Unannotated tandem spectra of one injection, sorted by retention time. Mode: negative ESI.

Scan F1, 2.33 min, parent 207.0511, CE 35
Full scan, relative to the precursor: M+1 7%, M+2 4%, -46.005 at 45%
MZ,Abund
74.0789,22
161.0755,100
163.1184,16
173.1305,64
189.1002,5

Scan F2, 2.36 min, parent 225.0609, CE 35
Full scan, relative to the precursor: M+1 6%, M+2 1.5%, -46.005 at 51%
MZ,Abund
178.9936,100
207.0162,2

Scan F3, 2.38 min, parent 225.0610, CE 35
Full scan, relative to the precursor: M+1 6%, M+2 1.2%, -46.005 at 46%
MZ,Abund
178.9955,100

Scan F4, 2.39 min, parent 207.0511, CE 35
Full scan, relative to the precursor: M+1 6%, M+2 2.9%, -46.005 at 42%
MZ,Abund
74.0799,24
84.0271,2
161.1008,100
163.0047,18
173.1203,58
189.0805,6

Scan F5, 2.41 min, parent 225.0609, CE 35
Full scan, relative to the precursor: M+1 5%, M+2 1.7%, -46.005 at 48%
MZ,Abund
178.9716,100

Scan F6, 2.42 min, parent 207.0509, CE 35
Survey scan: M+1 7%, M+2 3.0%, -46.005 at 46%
MZ,Abund
73.9547,21
161.0023,100
163.0656,12
173.1332,51
189.0840,4

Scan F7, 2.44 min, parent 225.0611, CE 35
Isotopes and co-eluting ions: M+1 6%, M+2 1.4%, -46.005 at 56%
MZ,Abund
179.0937,100
180.9735,3

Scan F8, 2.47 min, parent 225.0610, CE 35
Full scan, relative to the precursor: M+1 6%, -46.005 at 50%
MZ,Abund
179.0671,100

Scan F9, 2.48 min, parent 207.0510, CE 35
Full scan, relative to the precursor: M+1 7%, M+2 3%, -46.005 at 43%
MZ,Abund
74.0694,16
161.0158,100
163.0721,18
173.1280,51
188.9987,7

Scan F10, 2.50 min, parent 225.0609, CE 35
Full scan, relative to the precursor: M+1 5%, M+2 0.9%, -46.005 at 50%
MZ,Abund
179.0894,100
207.1626,2

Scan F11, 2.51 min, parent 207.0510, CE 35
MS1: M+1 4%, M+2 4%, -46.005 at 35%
MZ,Abund
74.0211,23
83.9681,2
134.1088,2
161.0624,100
163.0757,19
173.1107,58
189.0661,6

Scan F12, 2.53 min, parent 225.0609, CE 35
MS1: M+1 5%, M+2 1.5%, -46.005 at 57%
MZ,Abund
179.0748,100

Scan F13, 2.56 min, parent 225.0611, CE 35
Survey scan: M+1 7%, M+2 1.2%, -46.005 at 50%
MZ,Abund
179.0659,100

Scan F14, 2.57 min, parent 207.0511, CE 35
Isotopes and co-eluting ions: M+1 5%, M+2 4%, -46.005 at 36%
MZ,Abund
73.9820,28
161.0770,100
163.0936,19
164.1318,2
173.0433,57
189.0470,8

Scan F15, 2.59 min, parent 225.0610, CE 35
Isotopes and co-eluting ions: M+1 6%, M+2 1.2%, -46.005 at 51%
MZ,Abund
178.9752,100

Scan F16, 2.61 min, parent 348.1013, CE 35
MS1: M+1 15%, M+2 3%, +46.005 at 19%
MZ,Abund
207.0925,100
304.1094,80

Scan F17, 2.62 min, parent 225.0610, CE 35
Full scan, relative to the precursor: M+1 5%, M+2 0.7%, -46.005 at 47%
MZ,Abund
178.9930,100

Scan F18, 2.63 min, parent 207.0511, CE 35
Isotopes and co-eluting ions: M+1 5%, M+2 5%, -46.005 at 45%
MZ,Abund
74.0479,21
161.1170,100
162.9865,18
173.0953,60
189.0837,6

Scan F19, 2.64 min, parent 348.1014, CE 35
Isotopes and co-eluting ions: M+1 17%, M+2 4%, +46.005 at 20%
MZ,Abund
207.0899,100
304.0583,82

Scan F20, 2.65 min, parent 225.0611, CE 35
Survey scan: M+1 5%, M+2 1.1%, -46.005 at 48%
MZ,Abund
178.9600,100

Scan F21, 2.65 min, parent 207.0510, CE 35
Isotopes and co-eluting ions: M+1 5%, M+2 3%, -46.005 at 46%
MZ,Abund
74.0621,24
161.0222,100
163.0466,16
173.1384,57
189.1389,3

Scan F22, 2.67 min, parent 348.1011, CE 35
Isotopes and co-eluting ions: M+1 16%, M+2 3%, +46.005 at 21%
MZ,Abund
207.0586,100
304.0604,90

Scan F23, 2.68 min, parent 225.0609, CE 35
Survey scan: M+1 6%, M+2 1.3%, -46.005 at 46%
MZ,Abund
179.0875,100

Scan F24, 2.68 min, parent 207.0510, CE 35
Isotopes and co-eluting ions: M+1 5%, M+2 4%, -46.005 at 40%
MZ,Abund
74.0059,21
161.0621,100
163.0349,20
173.0070,65
189.1328,6

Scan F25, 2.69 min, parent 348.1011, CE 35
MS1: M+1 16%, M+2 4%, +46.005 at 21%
MZ,Abund
207.0889,100
304.0472,82

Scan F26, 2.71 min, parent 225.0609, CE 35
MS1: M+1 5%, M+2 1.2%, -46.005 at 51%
MZ,Abund
178.9644,100

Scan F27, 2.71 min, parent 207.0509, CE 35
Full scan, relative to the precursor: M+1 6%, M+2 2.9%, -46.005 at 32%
MZ,Abund
74.0212,26
161.0380,100
163.1212,14
173.1012,75
189.2099,3

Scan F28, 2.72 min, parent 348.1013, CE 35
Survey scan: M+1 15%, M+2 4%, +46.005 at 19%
MZ,Abund
207.0919,100
304.0621,82

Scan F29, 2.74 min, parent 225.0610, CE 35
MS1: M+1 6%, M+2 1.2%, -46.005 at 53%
MZ,Abund
179.0563,100

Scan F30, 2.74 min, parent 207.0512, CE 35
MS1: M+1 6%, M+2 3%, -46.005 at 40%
MZ,Abund
74.1028,20
161.0978,100
162.9989,19
173.1090,59
189.2334,6

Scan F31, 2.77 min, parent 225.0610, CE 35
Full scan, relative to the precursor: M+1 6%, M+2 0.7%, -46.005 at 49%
MZ,Abund
179.0163,100

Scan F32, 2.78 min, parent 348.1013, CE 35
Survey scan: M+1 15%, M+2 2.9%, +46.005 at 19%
MZ,Abund
207.0548,100
304.0450,86

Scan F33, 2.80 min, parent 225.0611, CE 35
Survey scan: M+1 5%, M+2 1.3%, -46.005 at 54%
MZ,Abund
178.9590,100

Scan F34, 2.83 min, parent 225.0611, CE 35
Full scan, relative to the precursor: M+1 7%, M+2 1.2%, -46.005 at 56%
MZ,Abund
179.0087,100

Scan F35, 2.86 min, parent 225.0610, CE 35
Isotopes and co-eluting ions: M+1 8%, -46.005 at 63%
MZ,Abund
179.0426,100
207.0341,3

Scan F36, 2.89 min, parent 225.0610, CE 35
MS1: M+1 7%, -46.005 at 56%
MZ,Abund
179.0856,100

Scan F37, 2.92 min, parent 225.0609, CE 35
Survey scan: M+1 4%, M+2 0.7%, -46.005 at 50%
MZ,Abund
179.0034,100

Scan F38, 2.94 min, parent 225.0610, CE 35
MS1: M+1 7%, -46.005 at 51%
MZ,Abund
179.0646,100

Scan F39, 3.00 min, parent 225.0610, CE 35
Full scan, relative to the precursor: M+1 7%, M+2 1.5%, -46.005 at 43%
MZ,Abund
178.9774,100
181.0122,3

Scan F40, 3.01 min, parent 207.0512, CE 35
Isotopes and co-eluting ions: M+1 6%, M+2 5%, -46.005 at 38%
MZ,Abund
74.0809,26
161.0985,100
163.0806,21
173.1244,71
189.1126,6

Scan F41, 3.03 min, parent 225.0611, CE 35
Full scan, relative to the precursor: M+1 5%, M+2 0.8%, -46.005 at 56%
MZ,Abund
179.0633,100

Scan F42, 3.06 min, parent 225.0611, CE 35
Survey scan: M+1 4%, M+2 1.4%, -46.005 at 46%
MZ,Abund
179.0430,100

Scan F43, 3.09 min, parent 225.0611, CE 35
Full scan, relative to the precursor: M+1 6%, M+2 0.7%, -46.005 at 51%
MZ,Abund
179.1525,100

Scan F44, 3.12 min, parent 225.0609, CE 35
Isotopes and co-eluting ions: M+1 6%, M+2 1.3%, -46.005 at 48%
MZ,Abund
179.0384,100

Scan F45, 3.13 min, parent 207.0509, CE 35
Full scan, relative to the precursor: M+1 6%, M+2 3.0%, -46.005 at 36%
MZ,Abund
74.0702,18
161.0397,100
163.0476,17
173.0985,51
189.0810,6

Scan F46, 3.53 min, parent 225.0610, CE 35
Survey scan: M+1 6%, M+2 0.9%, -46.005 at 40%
MZ,Abund
178.9335,100

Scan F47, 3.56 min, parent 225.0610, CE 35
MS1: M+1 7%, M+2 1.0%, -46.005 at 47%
MZ,Abund
178.9476,100
207.0627,2

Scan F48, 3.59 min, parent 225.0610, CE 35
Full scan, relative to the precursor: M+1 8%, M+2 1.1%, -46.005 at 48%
MZ,Abund
179.0407,100

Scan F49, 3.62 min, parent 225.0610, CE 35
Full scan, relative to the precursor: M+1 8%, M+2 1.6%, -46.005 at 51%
MZ,Abund
179.0181,100

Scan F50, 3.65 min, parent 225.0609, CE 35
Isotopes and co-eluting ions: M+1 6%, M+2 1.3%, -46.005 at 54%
MZ,Abund
178.9912,100
207.0571,2

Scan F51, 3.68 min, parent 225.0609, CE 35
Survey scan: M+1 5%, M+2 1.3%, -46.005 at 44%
MZ,Abund
179.0380,100

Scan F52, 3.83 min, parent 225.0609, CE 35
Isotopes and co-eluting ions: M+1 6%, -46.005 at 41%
MZ,Abund
178.9648,100

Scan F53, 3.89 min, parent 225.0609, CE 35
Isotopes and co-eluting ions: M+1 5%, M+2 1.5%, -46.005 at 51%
MZ,Abund
179.0010,100

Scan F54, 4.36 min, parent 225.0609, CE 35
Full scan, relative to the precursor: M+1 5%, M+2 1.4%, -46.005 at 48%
MZ,Abund
179.0592,100
207.0818,2

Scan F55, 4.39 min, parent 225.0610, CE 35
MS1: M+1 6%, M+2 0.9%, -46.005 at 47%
MZ,Abund
179.0284,100

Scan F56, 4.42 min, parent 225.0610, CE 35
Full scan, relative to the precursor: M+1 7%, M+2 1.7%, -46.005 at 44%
MZ,Abund
178.9754,100

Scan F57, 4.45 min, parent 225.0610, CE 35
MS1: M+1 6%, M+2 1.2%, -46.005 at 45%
MZ,Abund
179.0617,100

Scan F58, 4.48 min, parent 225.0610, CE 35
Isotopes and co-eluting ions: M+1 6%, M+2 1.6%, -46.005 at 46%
MZ,Abund
179.0689,100

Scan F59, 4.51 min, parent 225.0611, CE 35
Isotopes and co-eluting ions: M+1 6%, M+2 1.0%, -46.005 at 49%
MZ,Abund
179.0825,100

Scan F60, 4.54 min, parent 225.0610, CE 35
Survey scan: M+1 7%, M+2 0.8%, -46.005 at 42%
MZ,Abund
178.9649,100

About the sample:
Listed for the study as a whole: Jatropha curcas, blank sample
Acquired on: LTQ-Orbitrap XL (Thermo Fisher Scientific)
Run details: isolate: KDRI2022_SE15_JC0003; tissue: fruit; dev stage: stage 3
Data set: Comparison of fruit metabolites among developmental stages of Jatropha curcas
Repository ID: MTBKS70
